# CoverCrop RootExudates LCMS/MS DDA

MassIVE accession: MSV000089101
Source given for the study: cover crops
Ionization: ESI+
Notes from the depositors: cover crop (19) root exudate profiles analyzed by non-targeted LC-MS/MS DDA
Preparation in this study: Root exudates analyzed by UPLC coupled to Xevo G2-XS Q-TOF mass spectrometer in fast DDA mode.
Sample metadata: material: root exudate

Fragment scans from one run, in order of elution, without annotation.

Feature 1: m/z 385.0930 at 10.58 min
mass/charge: 119.084,121.100,123.088,137.105,139.109,139.120,149.094,149.122,221.107,225.134,240.183,247.136,279.229,309.362,313.195,343.226,343.241,344.211,345.220,345.235,367.247,379.015
RA: 21.0,23.5,16.7,16.1,27.9,14.8,18.6,14.8,15.5,21.7,18.6,17.9,25.4,18.6,21.0,17.3,26.6,24.1,100.0,30.9,17.3,15.5

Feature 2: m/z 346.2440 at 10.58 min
mass/charge: 73.091,90.090,90.099,91.052,117.081,135.121,141.019,145.100,165.127,176.067,179.009,184.138,203.007,207.101,233.053,253.168,289.215,305.248,305.284,329.181,329.267,346.240
RA: 8.9,100.0,18.8,13.5,14.5,17.1,8.2,15.5,8.6,10.9,11.2,10.9,8.9,8.6,12.5,13.5,10.9,9.9,13.9,12.8,9.2,51.9

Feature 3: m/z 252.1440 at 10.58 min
mass/charge: 93.071,181.089,182.103,183.102,194.074,194.098,195.104,196.113,206.057,208.108,208.119,209.116,209.124,210.131,222.128,223.128,223.140,223.150,237.147,237.158,238.157,252.146
RA: 16.9,54.7,17.2,23.0,22.0,43.7,61.7,18.3,15.1,59.9,54.1,68.1,21.0,100.0,46.3,47.4,48.7,30.1,74.9,53.4,20.4,28.1

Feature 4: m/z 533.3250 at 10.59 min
mass/charge: 157.104,189.025,252.180,254.899,259.046,291.154,325.306,339.297,370.349,379.184,392.333,431.148,447.215,460.471,471.345,475.006,486.377,492.318,493.292,493.320,515.470,516.299
RA: 9.8,11.1,6.2,6.2,10.9,6.2,11.6,8.8,100.0,12.4,10.3,12.2,6.7,6.7,17.3,8.5,7.8,6.5,9.6,8.8,9.8,9.1

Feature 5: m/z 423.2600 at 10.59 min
mass/charge: 69.072,144.088,167.088,186.096,192.955,218.191,226.095,259.167,260.167,260.179,302.221,341.180,383.209,383.248,394.215
RA: 3.3,4.0,2.5,2.2,2.5,3.2,2.3,100.0,7.9,3.2,3.2,6.4,2.0,2.8,2.0

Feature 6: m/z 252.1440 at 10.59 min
mass/charge: 141.996,161.132,167.074,181.087,182.098,182.109,183.072,183.105,194.095,195.099,195.109,196.109,196.121,208.111,208.123,209.117,209.145,210.128,222.127,223.136,224.137,237.153
RA: 10.4,11.2,10.9,37.5,36.6,12.0,10.9,16.8,47.4,18.0,52.3,61.6,24.5,89.4,44.6,27.4,12.2,75.9,24.8,94.8,36.2,100.0

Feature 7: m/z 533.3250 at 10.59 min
mass/charge: 138.127,196.097,282.155,295.205,349.149,355.192,368.341,370.344,374.050,413.206,432.175,452.161,471.348,471.373,472.352,472.399,479.342,482.672,488.215,493.354,494.236,494.303
RA: 30.6,28.3,14.6,12.7,13.2,18.5,18.0,100.0,24.9,14.6,12.2,35.1,74.6,32.7,28.8,14.6,14.1,12.2,12.7,16.6,22.9,13.2

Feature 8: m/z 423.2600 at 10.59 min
mass/charge: 89.060,122.068,133.082,133.090,164.930,252.062,255.038,258.101,259.071,259.163,259.175,260.169,312.083,327.195,333.359,340.203,341.185,342.176,382.235,383.171,394.222,423.256
RA: 3.3,3.5,5.4,8.6,6.7,4.4,3.5,5.1,3.3,100.0,87.7,16.8,6.4,5.4,3.5,3.9,4.3,4.6,3.3,4.8,3.3,4.2

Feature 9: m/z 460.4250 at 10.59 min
mass/charge: 99.046,108.082,109.061,109.113,110.035,195.126,240.274,245.180,246.159,283.167,290.036,292.193,296.331,297.327,297.346,303.136,335.199,336.175,383.204,400.337,419.257,421.201
RA: 2.5,2.9,3.6,4.0,2.4,2.8,4.3,2.5,2.5,2.7,3.1,4.7,100.0,12.3,9.0,3.4,2.8,2.9,2.5,3.4,3.6,3.2

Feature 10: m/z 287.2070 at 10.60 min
mass/charge: 69.069,76.046,81.078,83.089,97.104,121.106,122.063,123.120,157.112,175.081,204.188,208.112,217.108,230.102,230.121,240.061,243.123,244.092,246.188,259.139,272.239,273.144
RA: 23.6,13.2,30.7,16.0,53.8,34.0,19.8,15.6,22.2,16.0,15.6,14.6,18.9,22.6,34.4,18.9,26.0,21.2,20.8,100.0,17.9,20.8

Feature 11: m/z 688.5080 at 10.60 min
mass/charge: 89.057,97.103,133.082,133.090,165.091,177.114,257.245,258.255,301.276,307.209,309.182,309.198,342.161,426.743,440.500,465.368,574.246,648.445,671.512,672.491,672.515,688.517
RA: 75.6,22.1,93.0,90.4,16.7,84.9,48.1,54.0,56.1,27.0,16.2,16.7,16.7,30.4,15.2,25.5,26.5,22.1,33.4,28.2,55.3,100.0

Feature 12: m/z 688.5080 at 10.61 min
mass/charge: 89.057,89.063,99.117,133.085,133.096,167.177,177.109,177.118,213.236,257.246,257.259,301.269,301.282,415.251,425.187,525.248,531.464,627.488,671.431,671.506,672.468,672.507
RA: 15.4,76.5,17.1,100.0,45.6,14.4,23.3,34.7,13.3,72.8,25.8,19.0,22.7,14.0,16.3,25.4,19.0,14.0,15.5,56.1,16.3,26.5

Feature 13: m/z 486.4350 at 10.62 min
mass/charge: 240.269,322.347,323.350
RA: 2.4,100.0,18.1

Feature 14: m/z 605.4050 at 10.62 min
mass/charge: 156.045,217.065,235.135,262.228,322.188,324.243,332.210,347.205,369.054,379.290,406.442,461.805,465.372,507.390,510.307,528.967,560.302,564.271,564.379,579.266,587.292,588.482
RA: 66.2,38.2,69.1,54.4,48.5,39.7,42.7,100.0,39.7,80.9,51.5,64.7,57.3,60.3,39.7,55.9,50.0,48.1,42.7,69.1,52.9,41.2

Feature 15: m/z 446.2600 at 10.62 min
mass/charge: 123.112,135.084,135.118,154.127,185.883,198.028,236.206,243.112,264.161,281.161,282.317,283.235,283.323,294.741,294.752,319.199,321.152,344.233,405.242,406.270,406.283,429.343
RA: 3.8,4.9,4.4,4.7,6.5,4.6,6.5,4.1,5.9,5.0,100.0,4.6,11.7,5.2,9.1,5.5,4.9,4.3,6.5,8.5,3.9,6.1

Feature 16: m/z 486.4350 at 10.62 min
mass/charge: 322.348,323.350
RA: 100.0,12.1

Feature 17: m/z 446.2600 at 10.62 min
mass/charge: 81.068,99.027,111.084,154.051,163.036,209.082,240.121,282.288,282.316,283.303,283.316,284.209,294.753,318.291,328.183,359.255,372.206,387.307,388.325,403.997,405.219,429.285
RA: 3.2,3.6,5.2,4.2,6.6,3.7,3.1,4.0,100.0,5.4,6.1,3.7,5.4,5.0,3.6,5.4,8.1,5.9,3.5,3.4,5.2,3.2

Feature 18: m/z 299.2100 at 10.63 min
mass/charge: 67.056,69.070,79.053,81.075,83.082,93.070,95.085,97.101,107.086,109.102,123.117,123.124,161.089,172.112,173.132,176.099,176.108,198.126,228.183,244.124,270.141,281.205
RA: 24.8,41.7,14.1,25.4,11.7,17.0,77.1,16.0,12.5,42.4,30.4,15.4,13.1,16.0,15.6,24.2,100.0,13.9,13.6,22.0,14.8,16.0

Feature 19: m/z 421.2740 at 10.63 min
mass/charge: 67.060,95.090,98.023,98.028,171.121,206.158,209.133,248.164,285.195,294.277,294.318,322.263,322.278,335.244,374.305,375.298,375.315,380.204,381.143,381.196,404.248,421.280
RA: 9.1,7.3,18.4,5.0,5.4,7.3,8.5,28.5,6.2,6.3,5.5,5.2,27.0,12.1,100.0,4.8,8.2,5.6,4.8,6.2,18.7,16.9

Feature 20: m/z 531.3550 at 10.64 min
mass/charge: 59.055,91.061,102.088,102.097,168.139,173.133,299.189,302.216,311.293,337.204,350.380,350.394,351.379,368.343,408.345,408.369,417.293,426.260,489.131,491.337,505.340,514.344
RA: 18.2,13.0,15.9,20.4,9.2,9.5,30.3,8.2,100.0,13.7,12.8,8.8,9.7,22.7,21.9,7.5,8.2,8.2,10.0,7.7,11.9,7.5

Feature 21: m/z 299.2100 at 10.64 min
mass/charge: 62.996,67.058,69.070,81.070,81.074,95.085,105.035,109.100,115.059,123.117,127.062,161.085,161.094,161.106,174.091,176.107,176.119,195.100,243.130,282.199,282.223,299.214
RA: 9.6,12.1,24.5,10.3,11.3,35.3,9.1,21.2,8.0,19.4,9.1,8.2,8.0,9.4,14.3,100.0,14.8,14.9,9.6,8.3,8.3,14.5

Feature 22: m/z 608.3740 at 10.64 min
mass/charge: 155.107,240.252,467.374,467.408,468.344,468.376,590.367,591.389
RA: 5.3,2.2,100.0,3.8,2.4,28.4,2.4,3.0

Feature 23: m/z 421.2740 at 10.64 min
mass/charge: 98.020,99.123,133.084,146.982,179.994,228.125,248.161,248.171,249.168,264.152,278.174,294.278,322.279,324.295,374.307,375.308,375.327,380.251,381.218,381.236,382.164,404.241
RA: 12.8,10.4,6.1,6.3,6.4,7.7,9.2,6.8,6.3,5.5,5.5,7.3,83.6,14.2,100.0,9.1,9.9,7.5,16.4,5.5,9.7,19.0

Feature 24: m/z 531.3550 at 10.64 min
mass/charge: 97.071,102.090,167.121,215.122,234.117,239.093,295.040,311.290,311.308,333.206,358.308,367.161,368.334,379.243,384.292,408.344,455.151,460.356,472.341,477.157,491.011,531.350
RA: 30.0,43.0,23.5,14.0,34.0,19.0,23.5,100.0,42.5,16.5,15.5,13.5,19.5,49.0,21.0,29.5,14.0,16.5,20.0,14.5,17.5,63.7

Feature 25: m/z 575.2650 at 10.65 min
mass/charge: 133.066,133.083,137.058,207.198,271.158,289.214,347.162,378.407,385.262,409.251,412.358,432.181,455.339,456.342,482.719,492.951,501.329,515.194,520.288,522.335,535.448,542.327
RA: 25.6,27.2,23.9,24.7,24.7,24.7,22.3,39.6,20.6,23.9,20.6,27.2,100.0,25.6,47.9,27.2,66.8,21.4,27.2,23.1,21.4,26.4

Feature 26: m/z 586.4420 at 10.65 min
mass/charge: 128.111,210.220,252.017,316.299,316.313,323.139,331.125,368.195,384.253,422.343,423.339,443.301,444.178,463.090,499.855,505.171,507.266,507.308,526.364,541.355,546.485,586.450
RA: 3.8,4.0,5.7,7.4,4.4,3.8,5.0,5.1,4.0,100.0,27.4,3.8,5.0,6.1,4.7,3.9,3.9,5.4,4.1,5.0,5.7,18.5

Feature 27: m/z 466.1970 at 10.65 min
mass/charge: 70.064,85.105,109.101,126.945,165.063,193.050,201.132,215.105,223.079,224.944,226.952,301.199,302.142,308.196,312.281,339.231,347.184,384.252,384.363,385.176,385.191,426.216
RA: 6.8,7.6,7.1,7.3,16.9,8.3,7.6,6.6,7.8,26.8,14.9,12.6,6.3,15.4,6.3,6.8,13.4,54.8,15.7,100.0,22.6,6.3

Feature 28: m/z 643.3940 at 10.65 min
mass/charge: 89.059,149.095,177.122,215.140,229.128,255.172,338.196,377.200,383.184,394.142,413.298,427.237,428.265,462.368,463.305,475.298,552.899,554.488,555.310,586.304,587.360,625.426
RA: 50.0,56.9,100.0,37.5,40.3,79.2,36.1,38.9,38.9,36.1,37.5,48.6,93.0,38.9,69.5,44.5,40.3,41.7,37.5,73.6,58.4,40.3

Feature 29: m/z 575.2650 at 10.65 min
mass/charge: 103.058,175.142,323.114,359.134,402.923,410.338,412.326,467.287,484.172,507.206,567.804
RA: 73.1,100.0,58.2,47.8,70.1,56.7,49.2,53.7,47.8,56.7,49.2

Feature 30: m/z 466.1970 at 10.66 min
mass/charge: 100.114,105.069,126.128,133.084,153.136,157.112,207.106,224.947,226.118,232.168,266.082,274.960,306.093,318.895,326.980,359.224,384.249,385.174,385.256,406.247,425.299,426.191
RA: 5.4,9.9,5.0,5.2,6.4,9.9,7.2,23.5,5.4,5.0,8.9,5.4,7.0,7.0,4.9,4.7,82.0,100.0,27.2,6.0,9.5,5.2

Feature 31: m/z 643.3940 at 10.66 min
mass/charge: 94.069,125.089,145.058,206.133,213.161,351.225,364.203,392.255,438.171,444.683,479.439,480.326,480.381,497.276,499.211,501.264,502.339,532.995,598.251,603.462,607.269,643.396
RA: 10.9,8.6,13.1,8.6,12.5,10.6,11.5,12.2,8.3,11.2,11.5,9.9,15.4,8.6,17.0,9.3,12.2,11.8,12.5,11.5,11.5,100.0

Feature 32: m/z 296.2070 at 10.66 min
mass/charge: 69.072,81.036,85.067,93.071,95.087,109.099,109.107,164.036,170.099,171.102,182.098,201.999,209.124,210.100,210.127,213.888,224.142,252.088,256.264,278.193,279.182,296.208
RA: 42.5,26.5,46.0,29.3,51.5,30.0,47.9,26.5,52.9,29.0,26.5,37.6,39.7,32.7,26.5,29.3,27.2,40.4,27.2,100.0,27.9,59.3

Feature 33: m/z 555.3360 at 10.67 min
mass/charge: 177.110,181.063,209.146,223.109,229.124,234.085,256.861,343.242,345.169,364.294,366.306,385.190,390.349,390.372,391.377,392.337,439.101,475.318,479.865,493.190,515.334,537.420
RA: 23.8,51.9,16.3,23.1,26.9,17.5,26.9,20.0,22.5,18.1,26.3,20.0,20.6,40.6,100.0,18.1,23.1,17.5,19.4,18.8,17.5,21.3

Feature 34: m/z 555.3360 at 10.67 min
mass/charge: 121.066,123.081,202.122,219.060,225.157,251.151,295.169,303.204,341.008,345.170,371.238,376.384,385.200,391.372,391.404,392.397,423.759,435.294,474.276,496.328,501.339,533.861
RA: 85.1,48.6,39.2,33.8,35.1,33.8,36.5,36.5,39.2,60.8,40.6,54.1,100.0,68.9,82.4,98.6,44.6,70.3,51.4,86.5,56.8,39.2

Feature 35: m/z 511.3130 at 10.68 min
mass/charge: 89.057,133.088,177.115,234.161,247.126,270.141,306.932,327.205,329.203,344.221,346.341,347.366,350.153,378.750,395.257,419.265,450.205,466.313,471.267,471.330,472.220,489.238
RA: 57.8,50.0,46.9,37.5,37.5,37.5,37.5,82.8,42.2,37.5,64.1,46.9,46.9,96.9,53.1,39.1,39.1,42.2,53.1,39.1,100.0,42.2

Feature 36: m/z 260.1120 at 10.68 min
mass/charge: 82.945,118.929,135.113,135.118,136.931,137.053,141.011,158.054,159.022,162.102,177.056,202.049,216.095,219.119,231.098,232.124,235.148,244.113,245.121,246.092,246.123,246.143
RA: 6.8,9.6,7.5,20.7,6.5,5.9,5.9,11.1,8.8,5.9,7.4,8.8,8.5,6.5,12.5,11.9,11.6,30.1,100.0,8.8,43.6,6.8

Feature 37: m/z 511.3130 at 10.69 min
mass/charge: 89.064,123.121,189.101,207.047,282.885,295.115,320.206,346.349,347.348,348.361,349.380,358.257,368.730,382.256,388.222,396.930,406.284,427.272,453.128,470.292,471.282,483.753
RA: 43.9,29.0,26.3,31.6,22.8,29.0,31.6,38.6,39.9,100.0,46.5,23.7,78.1,25.5,26.3,24.6,32.5,29.0,23.7,25.5,43.0,51.8

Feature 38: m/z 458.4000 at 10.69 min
mass/charge: 93.075,121.068,121.096,131.084,131.089,147.122,149.102,168.982,169.129,173.109,190.165,233.110,238.186,247.075,294.314,317.046,377.258,387.162,399.285,418.235,418.321,429.129
RA: 20.2,5.6,9.2,26.4,11.3,7.4,54.7,6.9,7.8,6.5,5.9,13.0,8.7,5.9,100.0,6.1,7.2,6.5,7.4,15.4,7.6,7.6

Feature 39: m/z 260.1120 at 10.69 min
mass/charge: 119.083,128.062,132.907,135.118,157.995,159.081,161.067,163.141,179.083,179.102,189.094,197.107,215.082,216.094,218.154,219.111,230.098,245.099,245.117,245.137,245.186,246.131
RA: 10.5,13.3,10.0,10.0,10.0,12.7,19.4,13.3,10.0,16.6,22.7,36.6,10.5,12.7,10.5,10.0,11.6,16.6,100.0,42.7,13.9,26.6

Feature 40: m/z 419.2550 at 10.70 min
mass/charge: 81.070,85.065,97.101,109.065,109.072,110.071,111.082,113.045,113.095,141.092,142.099,159.050,187.041,187.053,201.167,229.971,359.264,377.204,379.213,387.254,387.282,388.250
RA: 24.1,16.7,17.4,70.8,14.0,17.6,26.8,15.5,13.9,100.0,11.5,49.4,67.7,21.9,19.3,11.5,19.0,12.7,27.1,88.2,12.1,16.0

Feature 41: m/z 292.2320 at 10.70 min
mass/charge: 81.068,91.055,109.101,120.891,121.107,124.117,125.012,149.057,149.134,180.144,196.119,201.053,203.182,210.127,248.114,248.138,249.152,249.161,250.158,263.170,277.090,277.109
RA: 32.7,62.8,37.2,33.6,46.9,30.1,31.0,38.0,36.3,85.8,32.7,46.0,31.0,32.7,30.1,36.3,31.1,28.2,37.2,62.0,100.0,35.4

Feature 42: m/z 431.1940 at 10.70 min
mass/charge: 101.069,151.072,162.128,165.105,165.132,179.113,239.144,268.294,269.289,274.225,275.274,323.152,328.231,337.888,356.202,386.256,390.304,391.211,391.224,391.265,392.211,396.377
RA: 37.7,22.8,44.5,26.3,32.0,27.4,27.4,24.0,32.0,37.7,33.1,28.5,24.0,28.5,42.2,26.3,38.8,48.0,100.0,48.0,26.3,35.4

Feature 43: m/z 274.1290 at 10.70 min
mass/charge: 109.100,136.081,149.134,205.099,208.096,231.108,233.130,233.138,244.110,245.059,245.121,245.131,246.104,246.131,256.266,258.125,258.137,259.105,259.136,259.150,260.135,260.155
RA: 7.4,10.6,7.6,8.6,9.6,11.6,7.3,7.1,15.4,11.0,36.0,27.3,8.6,25.3,9.0,13.7,9.6,8.2,100.0,17.6,19.9,24.7

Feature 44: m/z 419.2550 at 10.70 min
mass/charge: 81.069,109.063,109.069,110.069,123.085,127.070,141.092,159.045,187.037,187.054,187.104,201.114,201.169,210.093,229.885,360.267,378.190,378.231,379.198,379.219,379.265,387.263
RA: 11.0,32.7,19.0,24.8,15.7,8.9,100.0,12.3,30.7,13.3,24.3,11.4,9.6,9.1,9.1,13.8,12.1,9.1,11.9,16.7,9.3,35.7

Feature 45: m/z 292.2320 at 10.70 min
mass/charge: 81.072,121.110,140.150,178.915,183.089,189.164,194.143,196.113,210.133,220.117,223.135,233.225,234.132,236.141,237.151,249.154,250.166,252.164,264.232,276.175,277.182,286.723
RA: 32.2,23.1,24.5,51.7,27.3,23.1,21.7,30.8,56.0,28.0,26.6,28.7,32.9,39.8,77.2,100.0,37.8,35.0,29.4,60.1,32.2,33.6

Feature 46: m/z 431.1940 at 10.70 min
mass/charge: 72.081,135.122,170.076,173.094,205.041,223.104,240.104,249.109,268.294,268.308,268.322,276.106,283.163,298.105,323.226,355.190,374.237,390.064,391.202,391.250,391.297,415.209
RA: 25.9,24.7,24.7,45.9,29.4,27.1,31.8,24.7,100.0,62.3,32.9,36.5,38.8,24.7,30.6,42.4,32.9,27.1,54.1,24.7,56.4,38.8

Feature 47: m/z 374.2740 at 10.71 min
mass/charge: 133.101,135.083,153.161,164.108,192.187,196.116,197.143,222.121,222.152,273.075,284.146,288.122,311.148,328.122,333.181,333.226,335.209,335.246,339.212,356.346,360.219,367.254
RA: 8.5,11.2,8.5,10.3,8.5,9.9,18.4,9.0,8.5,11.2,9.0,9.0,9.4,13.9,10.8,100.0,24.7,22.4,9.0,22.9,9.4,12.1

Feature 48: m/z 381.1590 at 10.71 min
mass/charge: 124.126,125.059,142.086,164.144,179.114,185.138,202.128,236.042,238.120,254.861,270.167,275.140,277.106,296.167,299.148,312.146,325.280,333.223,340.175,340.251,341.189,364.246
RA: 37.3,100.0,40.3,37.3,46.3,59.7,73.1,34.3,40.3,40.3,35.8,35.8,40.3,47.8,43.3,92.6,91.1,38.8,32.8,32.8,62.7,40.3

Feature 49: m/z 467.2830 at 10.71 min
mass/charge: 81.072,101.071,107.089,115.057,117.094,163.120,169.015,249.041,250.184,260.108,268.067,269.160,283.181,304.297,322.961,324.151,355.244,385.177,385.200,386.176,386.197,427.177
RA: 22.2,24.1,17.2,18.2,17.7,12.3,17.2,13.3,13.8,12.3,12.8,23.2,12.8,12.8,12.8,22.2,30.6,100.0,16.8,30.0,24.5,28.1

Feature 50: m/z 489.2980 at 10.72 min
mass/charge: 121.105,155.081,174.962,208.140,236.193,245.166,269.892,273.176,290.153,345.175,364.325,398.833,404.420,415.233,425.341,443.305,449.229,449.252,449.269,449.285,449.310,463.804
RA: 39.3,64.8,39.3,72.7,55.0,41.3,55.0,41.3,53.1,49.1,49.1,47.2,41.3,49.1,51.1,41.3,78.6,72.7,100.0,51.1,74.7,41.3

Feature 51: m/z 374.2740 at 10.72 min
mass/charge: 105.069,121.079,121.099,134.098,182.099,187.152,193.967,205.124,207.117,209.131,213.125,215.104,225.184,287.144,293.122,303.164,319.131,333.089,333.230,335.236,342.239,374.278
RA: 14.8,18.4,14.8,16.2,24.3,15.5,19.2,19.2,16.2,21.4,15.5,20.7,14.8,16.2,18.4,17.0,17.0,15.5,76.0,33.2,23.6,100.0

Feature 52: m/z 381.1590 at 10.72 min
mass/charge: 97.070,109.098,123.114,165.097,176.109,182.117,199.115,208.068,217.061,223.151,224.064,226.155,250.162,273.288,275.181,296.171,299.790,307.194,335.155,340.260,341.172,341.203
RA: 39.3,28.6,33.3,34.5,47.6,36.9,51.2,40.5,70.2,29.8,54.8,45.2,100.0,29.8,57.1,39.3,32.1,42.8,39.3,48.8,34.5,48.8

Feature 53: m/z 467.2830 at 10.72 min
mass/charge: 109.105,139.117,190.164,209.009,224.948,230.050,231.149,238.086,249.184,273.186,300.203,305.133,326.779,353.308,365.090,369.153,385.184,385.372,385.862,386.180,407.205,426.309
RA: 9.7,15.8,9.3,10.3,11.9,8.0,8.7,10.0,8.4,17.4,9.7,20.9,10.6,10.3,8.4,10.3,100.0,14.2,20.8,20.3,8.7,16.1

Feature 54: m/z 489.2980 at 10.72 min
mass/charge: 97.098,108.038,163.148,191.135,227.127,247.127,270.167,297.165,297.221,323.334,348.073,355.121,397.362,399.330,407.090,408.850,429.309,443.313,448.331,451.221,462.244,471.209
RA: 32.5,27.5,35.0,30.0,30.0,31.2,55.0,30.0,30.0,28.8,100.0,32.5,27.5,35.0,27.5,35.0,46.3,28.8,50.0,31.2,46.3,33.8

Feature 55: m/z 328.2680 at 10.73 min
mass/charge: 93.078,119.091,123.092,173.140,176.151,189.156,192.017,217.028,230.196,240.100,253.114,254.116,255.190,257.207,264.284,269.199,282.150,285.251,301.131,312.171,312.183,328.264
RA: 13.3,12.4,9.9,20.9,9.6,11.8,8.7,8.7,24.3,17.3,9.3,11.6,11.6,13.8,14.1,14.1,16.7,9.6,13.3,9.3,12.7,100.0

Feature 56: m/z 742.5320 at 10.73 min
mass/charge: 578.424,579.426,742.541
RA: 100.0,33.0,69.4

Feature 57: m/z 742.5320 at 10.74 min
mass/charge: 578.420,579.422,579.443,742.540
RA: 100.0,24.6,9.1,52.2

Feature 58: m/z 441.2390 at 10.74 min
mass/charge: 95.094,123.049,124.046,124.053,137.059,179.104,182.054,210.085,272.069,273.072,273.087,274.086,337.278,341.118,349.234,365.259,378.325,380.420,401.185,401.204,401.659,406.353
RA: 12.5,13.1,20.8,28.7,11.6,11.8,9.8,9.3,9.1,100.0,49.7,15.0,7.3,6.6,8.7,6.4,6.9,6.4,8.9,11.0,8.1,8.9

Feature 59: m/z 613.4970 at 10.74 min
mass/charge: 115.088,116.075,116.089,174.133,212.113,318.114,320.276,337.287,338.280,338.302,339.282,351.301,355.296,355.311,356.294,356.313,373.309,385.169,450.159,555.279,595.505,608.500
RA: 68.8,11.5,5.5,6.6,3.9,4.8,4.6,100.0,20.1,11.3,3.7,4.6,50.9,12.4,5.8,3.4,6.5,3.7,3.9,9.1,3.9,8.1

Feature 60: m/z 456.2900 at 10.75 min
mass/charge: 99.986,117.095,149.143,175.144,180.104,183.098,207.996,215.138,217.150,222.175,240.135,275.117,281.099,285.093,293.226,313.190,342.222,353.229,371.307,397.277,399.257,439.125
RA: 29.1,67.1,89.9,29.1,36.7,46.8,30.4,32.9,30.4,31.6,35.4,49.4,31.6,30.4,100.0,30.4,30.4,31.6,32.9,34.2,38.0,30.4
